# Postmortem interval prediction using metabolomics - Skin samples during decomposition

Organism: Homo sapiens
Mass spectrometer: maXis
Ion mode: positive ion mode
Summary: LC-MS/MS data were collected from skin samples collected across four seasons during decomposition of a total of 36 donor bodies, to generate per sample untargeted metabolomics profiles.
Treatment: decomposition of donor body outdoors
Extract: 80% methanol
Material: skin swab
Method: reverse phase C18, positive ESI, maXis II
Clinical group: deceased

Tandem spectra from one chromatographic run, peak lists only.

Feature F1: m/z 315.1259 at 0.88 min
149.0625 100
105.0348 14
150.0624 12
149.0070 4
257.1577 3
150.0253 3
216.1131 3
233.0418 3

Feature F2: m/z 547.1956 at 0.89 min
337.1069 100
338.1100 20
233.0815 11
339.1243 5
233.0509 4
365.1371 3
234.0943 3
236.0383 2
365.0986 2
209.0552 2
336.9798 2
175.9944 2
269.0917 2
261.1149 2
301.1072 2

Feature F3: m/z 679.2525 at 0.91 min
365.1363 100
337.1105 73
366.1410 35
338.1060 15
365.0654 7
367.1577 7
345.1588 5
165.0560 4
346.0768 3
366.0815 3
249.0195 3
340.0358 3
156.1412 3
337.8228 3
339.0903 3
338.0271 3
337.0080 3
389.9819 2

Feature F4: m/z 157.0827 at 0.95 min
157.0832 100
112.0754 14
151.9653 9

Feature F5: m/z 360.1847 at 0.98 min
163.0786 100
164.0779 22
343.1403 16
181.0579 10
193.0295 9
341.1981 9
130.0676 8
358.1944 7
163.0266 7
346.3071 5

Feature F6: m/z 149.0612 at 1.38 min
149.0579 100
105.0288 15

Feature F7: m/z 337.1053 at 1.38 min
337.1063 100
273.7826 5
313.2163 3

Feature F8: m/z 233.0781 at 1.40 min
217.0762 100
181.0161 27

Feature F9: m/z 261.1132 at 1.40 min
261.1110 100
214.1369 20
242.1717 10
172.0329 3

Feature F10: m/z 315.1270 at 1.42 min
149.0621 100
105.0327 28
148.9585 15
104.9832 5
152.9012 5
154.8669 4
106.8661 4

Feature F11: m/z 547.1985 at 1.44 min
337.1003 100
338.1071 15
233.0917 13
337.0263 13
336.9729 9
385.1861 6
233.0560 5
514.5886 2

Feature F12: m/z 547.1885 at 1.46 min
337.1018 100
337.0557 13
233.0820 13
338.1031 11
233.0605 10
339.1046 10
208.0942 7
271.0406 7
233.0291 6
407.0685 4
338.0519 3
489.2534 3
421.1461 2
340.9945 2

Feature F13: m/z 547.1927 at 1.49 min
337.1022 100
338.1147 31
337.0456 11
296.1119 10
238.9900 9
339.0998 8
383.0156 7
315.1243 6
336.9912 5
339.1299 3
337.3680 3

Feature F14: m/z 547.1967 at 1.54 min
337.1086 100
338.1049 50
371.0774 16
233.0202 16
233.0875 9
338.0472 7
487.1134 6
346.1923 4

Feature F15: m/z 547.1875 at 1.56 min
337.1104 100
338.1094 38
337.0421 23
233.0748 15
299.7192 11
204.1431 10
325.1973 8
351.2233 7
259.0873 6
309.1604 6
365.1192 5
507.2562 4
214.2344 3
227.0652 3
336.6529 3
338.2512 2

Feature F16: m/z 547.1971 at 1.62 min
337.1015 100
233.0800 23
337.0564 13
338.1274 11
336.9980 10
338.0661 7
234.0843 7
247.0153 5
388.4362 5
394.0844 4
407.0607 4
334.9109 4
337.8770 3
518.1044 2

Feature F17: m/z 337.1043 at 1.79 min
337.1044 100
112.9242 3

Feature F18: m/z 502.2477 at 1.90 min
188.1304 100
115.1084 32
189.1359 30
291.1525 12
142.1248 11
184.0908 11
204.1334 10
190.1242 9
387.0801 7
233.0687 6
178.8745 4
174.0043 3
327.1869 3

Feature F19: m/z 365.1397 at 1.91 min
365.1364 100
223.0521 9
248.0747 8
183.1240 7
252.1289 4
326.6754 2

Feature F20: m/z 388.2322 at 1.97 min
188.1297 100
190.1422 25
161.0098 12
185.1162 12
142.1091 12
189.1413 12
215.0715 9
361.2176 8
386.1714 7

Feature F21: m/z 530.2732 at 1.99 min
190.1447 100
188.1317 72
191.1509 49
163.0829 35
172.1340 31
130.1079 30
338.1031 29
230.0576 24
334.1360 22
142.1257 20
527.3090 20
359.1428 19
337.0783 14
515.2060 14
190.2116 11
403.1506 11
301.7287 9

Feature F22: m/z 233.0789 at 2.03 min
233.0815 100
172.1308 20
118.0935 20
170.1719 16

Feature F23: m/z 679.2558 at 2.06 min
365.1343 100
337.1058 47
366.1471 23
338.0894 11
366.1075 9
367.1291 7
337.0301 6
289.1894 5
570.9935 4
364.1894 4
339.1082 4
338.0581 4
365.0471 4
300.0787 3
202.1402 3
339.1288 3
343.0790 3
481.1334 3

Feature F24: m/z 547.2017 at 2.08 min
337.1069 100
202.1476 15
338.1163 10
204.1633 10
303.0890 6
402.0499 6
338.0907 5
371.0829 5
185.1492 4
399.0778 4
241.0807 4
265.1956 4
339.1291 4
337.0045 4
403.0714 4
234.1687 4
203.0525 3
230.1570 3

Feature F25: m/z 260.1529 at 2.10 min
146.0497 100
214.1402 62
242.1118 44
230.1575 37
143.0735 34
243.1562 23
146.0178 22
187.0844 21

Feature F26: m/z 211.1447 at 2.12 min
211.1413 100
193.1353 29
193.1047 10
194.1354 9
95.0629 6
195.1124 6
165.1303 5
183.0759 5
105.0315 4
195.1386 4
167.0593 4
149.0589 3
85.0177 1

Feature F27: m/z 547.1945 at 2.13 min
337.1045 100
233.0829 19
338.1020 17
337.0446 10
204.1514 9
435.1315 8
184.0858 7
365.1426 7
249.1201 6
203.1849 6
377.0983 6
338.0115 6
366.1514 6
244.1533 5
338.0416 5
333.1430 5
259.0967 5
316.1797 5

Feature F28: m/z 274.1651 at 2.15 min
174.0727 100
128.0699 22
101.0659 16
255.0988 16
258.1742 15
239.1233 14
156.0717 14
175.0572 12
156.0577 11
188.8421 10
256.1403 8
143.1069 7
241.0753 5

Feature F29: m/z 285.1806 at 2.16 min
267.1475 100
267.1670 90
130.9984 84
163.1359 81
177.1378 81
239.0991 81
248.1520 60
279.0573 57
165.1387 56
238.1647 56
193.1448 51
141.1657 49
237.1663 49
147.0466 47
266.2388 40
249.0838 39
268.2547 28

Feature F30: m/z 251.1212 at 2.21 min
125.0162 100

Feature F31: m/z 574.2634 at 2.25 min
260.1506 100
337.0994 67
365.1368 46
196.1340 27
366.1429 22
214.1407 20
261.1133 19
262.1527 19
365.0922 17
185.0707 15
242.1307 13
187.1024 12
315.0510 12
229.1383 11
203.0524 10
338.0908 9
233.0780 9
189.0963 9

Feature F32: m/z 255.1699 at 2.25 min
255.1682 100
237.0934 23
165.1013 18
225.1494 18
237.2196 16
137.0655 16
219.1174 14
219.1444 12
174.1179 9
253.1387 4

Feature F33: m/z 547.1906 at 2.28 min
337.1031 100
338.1108 29
233.0794 27
206.1377 24
234.0820 9
183.0204 7
338.0805 7
301.1050 6
258.1060 6
266.1798 6
172.1195 5
206.1108 5
284.1331 5
387.2017 5
207.1488 5
276.1729 5
491.2990 4
353.0456 4

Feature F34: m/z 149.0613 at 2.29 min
149.0598 100
105.0349 45
79.9815 5

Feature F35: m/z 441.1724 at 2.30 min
144.0583 100
233.0727 83
285.1746 64
193.1002 63
273.0993 62
425.2249 62
439.2389 60
409.2316 57
225.0985 54
303.0671 53
337.0946 52
241.1264 51
335.2325 50
270.0933 49
382.1185 46
234.0845 42
251.1189 40
377.2727 36

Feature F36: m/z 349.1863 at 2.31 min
198.1443 100
155.0713 93
303.1188 84
232.0858 79
347.1488 79
149.0541 77
347.1794 72
311.1335 70
153.0441 69
256.0888 69
277.0673 64
243.1003 61
278.1470 61
254.1517 57
332.1695 56
211.0661 51
243.1298 51
321.2033 49

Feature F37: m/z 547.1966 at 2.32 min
337.1042 100
338.1095 28
206.1423 27
233.0833 20
365.1495 9
334.2026 7
332.9209 7
203.0775 6
390.1782 5
237.0460 5
473.2151 5
234.0705 5
206.1015 4
455.1927 4
494.2290 4
284.1291 4
378.1216 4
346.0981 4

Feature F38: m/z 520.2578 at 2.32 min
206.1413 100
337.1058 21
371.1185 19
344.2255 15
88.0424 14
118.0537 14
267.0754 14
279.0871 14
259.1152 14
518.2530 13
288.1759 13
107.0541 13
191.0956 13
205.0616 12
330.1404 12
316.1329 11
377.2195 11
165.0836 11

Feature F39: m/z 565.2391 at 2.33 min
251.1268 100
337.0943 18
214.1833 15
156.0827 14
126.0496 12
365.1579 12
149.0389 12
296.0044 12
290.0446 11
337.0446 11
357.1415 11
393.0143 11
277.1521 10
351.0977 10
275.1115 10
301.0644 10
563.1799 10
261.0682 9

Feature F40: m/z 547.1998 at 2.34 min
337.1035 100
338.1070 25
233.0879 15
206.1393 8
314.1435 7
233.0413 6
251.1182 6
339.1674 5
537.2673 5
260.1367 5
366.1588 5
152.1000 5
432.1978 5
307.0994 4
337.0223 4
261.1179 4
368.1261 4
176.9731 4

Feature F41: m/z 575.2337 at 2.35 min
365.1380 100
337.1025 45
338.1115 25
366.1241 21
261.1067 20
251.1280 14
318.1421 13
269.1518 12
156.0518 12
267.1162 12
96.0495 11
262.1169 10
233.0758 10
247.1746 10
227.0689 9
216.1386 9
220.1467 9
258.1843 8

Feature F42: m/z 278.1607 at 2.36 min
278.1591 100
276.1939 31
184.1311 21
118.0498 16
118.0350 14
100.0430 14
262.1588 14
232.0900 14
182.1440 14
202.1476 13
218.1335 11
260.1417 10
276.1594 7
274.9403 6
160.8129 5
217.0994 4
203.1827 4

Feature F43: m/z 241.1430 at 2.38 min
163.0516 100
222.0684 89
222.1505 77
115.1135 73
223.1439 73
156.0620 72
222.0513 67
224.1113 65
179.0670 62
225.1321 61
231.0647 61
84.0385 56
105.0319 54
207.1367 54
224.1005 51
211.1367 49
164.0724 48
196.1810 48

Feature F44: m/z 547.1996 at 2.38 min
337.1042 100
338.0911 15
338.1170 15
233.0842 9
101.0490 7
233.0569 7
206.1375 6
261.1051 6
232.9763 6
372.1610 5
267.1151 5
274.0703 5
379.1622 5
283.1554 5
427.0981 5
345.0787 4
544.2520 4
164.0726 4

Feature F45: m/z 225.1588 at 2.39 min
207.1525 100
155.0670 21
181.0469 18
122.0550 16
179.1528 11
179.0943 10
207.0555 4
114.9924 4

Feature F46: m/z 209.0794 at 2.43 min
105.0291 100
190.0903 78
190.0642 68
91.0596 62
190.0073 43
191.1032 42
190.1324 40
149.0777 38
191.0886 35
162.1279 29
149.0576 29

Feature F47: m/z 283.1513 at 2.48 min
283.1475 100
265.1482 17
266.1425 16
127.0411 12
264.1477 12
281.1626 12
186.1161 11
281.0736 11
95.0832 10
249.1125 10
202.1243 9
265.2603 9
144.0668 8
151.0821 8
265.1087 8
281.1286 8
99.0848 8
198.0360 8

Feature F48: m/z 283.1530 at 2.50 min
265.1461 100
267.1559 80
270.3201 77
266.1414 74
199.1743 70
153.1311 69
214.1397 68
219.1605 64
115.0916 57
265.1044 57
168.0518 56
249.1573 56
281.1483 55
187.1112 54
265.2616 48
177.1658 47
247.2258 46
248.1541 45

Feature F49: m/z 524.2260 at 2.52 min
337.1083 100
338.1094 24
210.1140 22
339.1174 9
303.0944 5
365.1646 5
365.1021 5
321.0876 4
114.0309 4
243.0288 4
209.1526 4
315.1430 4
220.1131 4
337.0131 4
181.0883 4
117.0528 4
212.1205 4
209.1255 4

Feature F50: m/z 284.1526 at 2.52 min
265.1358 100
237.1616 77
116.1067 61
267.1677 59
284.1560 52
247.1786 47
105.0356 45
282.1007 42
203.1492 39
239.1378 38
209.1302 37
145.9927 34
248.2480 34
183.1067 32
201.1158 32
226.1444 32
260.0639 32
170.1124 28

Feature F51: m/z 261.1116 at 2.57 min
261.1135 100
243.0622 15
178.0940 14
225.0950 12
197.1182 12
185.1334 11
151.1138 10
243.0806 10
95.0785 9
186.1142 8
180.0980 8
227.1178 8
162.0804 8
215.0859 8
209.1699 8
217.1044 6
106.0524 5
197.0848 4

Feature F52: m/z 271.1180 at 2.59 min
207.1387 100
269.1708 90
269.1480 62
253.1484 51
194.0848 48
209.1040 47
191.0877 45
238.0806 39
235.1392 39
254.1517 31
195.1539 25
235.1845 24
213.0446 24
178.1337 20
159.0745 14
163.9659 14

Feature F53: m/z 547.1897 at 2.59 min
337.1067 100
338.1115 26
233.0804 16
204.1576 7
390.1690 6
302.1536 6
297.1332 5
112.1073 5
259.0603 5
114.0550 5
170.1161 5
299.2285 5
149.0605 4
237.0939 4
257.0720 4
339.1123 4
156.0609 4
349.2310 4

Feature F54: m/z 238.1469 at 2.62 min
207.1498 100
221.1198 83
147.0683 77
161.0553 71
163.0839 67
220.1209 64
123.1165 63
210.1157 53
207.0976 49
221.2070 49

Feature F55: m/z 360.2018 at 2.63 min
360.1987 100
163.0782 48
174.0753 24
128.0701 17
156.0683 11
185.1164 10
105.0380 9
228.1665 7
140.1070 7
314.1812 7
358.1949 7
209.1123 6
232.1565 6
174.1237 6
97.0639 6
201.0787 6
358.2264 6
247.0401 6

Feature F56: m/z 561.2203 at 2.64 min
387.1269 100
249.0614 34
231.0538 26
388.1322 20
195.0203 11
213.0328 7
337.1114 6
387.0470 5
388.0875 5
389.1339 5
231.0256 4
365.1413 4
337.0905 4
406.1430 3
424.2411 3
454.1347 3
163.0710 3
271.1519 3

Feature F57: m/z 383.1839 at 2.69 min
383.1854 100
365.1848 25
218.0961 15
381.1758 14
195.1575 14
172.9025 13
173.1301 12
181.0856 12
267.0969 11
327.2174 11
320.2289 11
381.1459 11
253.1839 11
304.2072 11
345.2321 11
213.1560 10
337.2078 10
365.2562 10

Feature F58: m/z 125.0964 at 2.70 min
125.0994 100
97.1025 15
107.0861 7
79.0310 6

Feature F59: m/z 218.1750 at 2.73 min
218.1724 100
201.1058 12
158.1621 9
144.1413 8
130.0546 8
95.0847 8
182.9964 8
190.0868 8
200.1483 8
174.0480 7
187.1438 7
197.0191 7
200.1637 7
214.9981 7
97.0647 7
175.0763 6
186.0512 6
182.9742 6

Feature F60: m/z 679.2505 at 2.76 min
365.1373 100
337.1048 51
366.1326 18
338.1094 12
365.0609 6
339.1643 4
367.1883 4
264.9413 3
459.1003 3
321.1727 3
156.1491 2
218.0473 2
180.0726 2
390.1962 2
432.0834 2
251.2270 2
307.1103 2
417.1234 2

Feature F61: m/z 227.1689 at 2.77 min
165.0558 100
209.1567 81
121.0316 39
209.1189 33
149.0631 28
210.1576 24
151.1243 23
119.0877 20
210.1809 18
166.0543 16
209.0540 16
181.1295 15
173.1336 15
123.0770 15
166.1172 14
113.0941 13
184.9079 13
98.0700 12

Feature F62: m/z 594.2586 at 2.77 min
281.1367 100
337.1044 55
281.1001 39
365.1377 33
293.1300 15
338.1094 14
132.9438 14
366.0892 14
366.1203 14
181.0143 13
331.1855 13
238.1523 13
591.2015 13
177.0294 13
302.1703 13
255.0572 13
282.1088 12
324.1340 12

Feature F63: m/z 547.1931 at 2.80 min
337.1019 100
338.1090 27
233.0772 14
337.0443 13
167.0777 8
335.1484 7
137.1063 6
545.3181 6
236.0971 6
385.1472 5
354.1077 5
195.0697 5
184.1316 5
221.0869 5
162.0749 5
195.1139 5
233.1303 5
454.0599 5

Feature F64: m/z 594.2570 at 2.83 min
293.1383 100
337.1084 88
283.1503 85
249.1142 75
445.1912 53
577.2244 41
338.1043 37
281.1426 34
365.1355 34
427.1721 33
445.1632 33
275.1239 30
197.0789 27
163.0402 25
123.0388 23
430.2625 22
295.0728 21
422.7986 21

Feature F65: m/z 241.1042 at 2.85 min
241.1080 100
209.1461 13
164.0689 10
167.1135 10
225.1653 8
193.0305 7
212.1188 7
220.0331 7
224.1806 6
227.1272 6
205.1121 6
170.1422 6
183.0828 6

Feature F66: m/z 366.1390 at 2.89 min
366.1385 100
346.1153 19
303.1263 19
129.0623 18
280.1454 17
251.1213 17
364.2260 16
144.1106 15
197.1691 15
277.0870 15
303.1624 15
351.2444 15
209.0418 14
178.0826 14
223.1330 13
196.0786 13
111.0815 13
164.0631 12

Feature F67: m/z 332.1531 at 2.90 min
149.0656 100
191.1117 22
265.1724 16
167.0696 14
160.0143 14
315.1024 13
266.1700 13
298.1165 13
314.1981 13
252.1333 12
272.0941 12
156.1356 11
163.1145 11
127.0461 11
259.1252 11
158.1186 11
313.2207 11
152.0807 11

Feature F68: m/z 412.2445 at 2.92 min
412.2491 100
327.1617 68
185.1153 27
351.2028 25
327.0926 23
328.1530 23
349.2095 18
327.1319 17
356.1897 17
112.0467 15
281.1382 14
161.1321 14
155.0658 14
296.1134 13
249.1184 12
410.2753 12
259.0943 12
393.2678 12

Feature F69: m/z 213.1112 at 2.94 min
195.0971 100
197.1196 57
93.0718 51
167.1083 49
199.0706 48
166.0982 46
92.0648 40
175.1003 38
172.1327 37
168.1136 36
113.0148 35
153.0866 33
155.1083 32
137.1000 30
196.1685 21
74.9304 16
119.9914 15
207.0090 15

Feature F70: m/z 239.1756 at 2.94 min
239.1750 100
105.0350 19
163.0782 14
163.0640 13
149.0677 10
199.0970 9
226.9996 9
117.0847 9
223.2792 8
109.0979 8
177.1555 8
205.1331 8
209.1005 7
221.1436 7
221.1637 7
120.0495 7
214.1635 7
223.1297 7

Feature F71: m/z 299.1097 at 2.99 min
297.2189 100
263.1205 69
167.1123 62
281.1292 62
187.1409 54
213.0826 53
95.0887 52
279.1819 49
111.1190 44
198.0478 44
217.1159 44
263.1594 44
247.0854 43
144.1411 42
111.0857 41
277.0532 41
154.1108 40
139.1122 39

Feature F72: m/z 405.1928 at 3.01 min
167.0703 100
387.1656 36
172.1271 21
193.0837 20
277.0807 20
355.1598 20
245.1084 19
151.0775 17
163.0708 17
155.1121 16
209.0757 16
295.1273 16
177.0613 15
256.1987 15
187.0444 14
260.0821 14
355.1299 14
121.0354 14

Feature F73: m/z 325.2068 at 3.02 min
325.2086 100
309.2119 84
291.2006 71
306.1914 63
323.1764 52
323.2246 47
233.1680 41
215.0233 41
285.0748 39
101.0992 38
107.0505 38
200.1422 37
261.1603 37
309.1792 35
323.1292 35
285.0529 31
125.1303 28
193.0725 28

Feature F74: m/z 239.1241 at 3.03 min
163.0802 100
161.0009 37
105.0154 31
125.0988 31
179.0281 27
223.1435 27
109.0970 26
105.0290 26
204.0751 24
222.1114 23
167.1039 22
221.1554 21
203.0575 20
101.0990 20
129.0962 20
177.1012 19
164.1125 19
203.1128 19
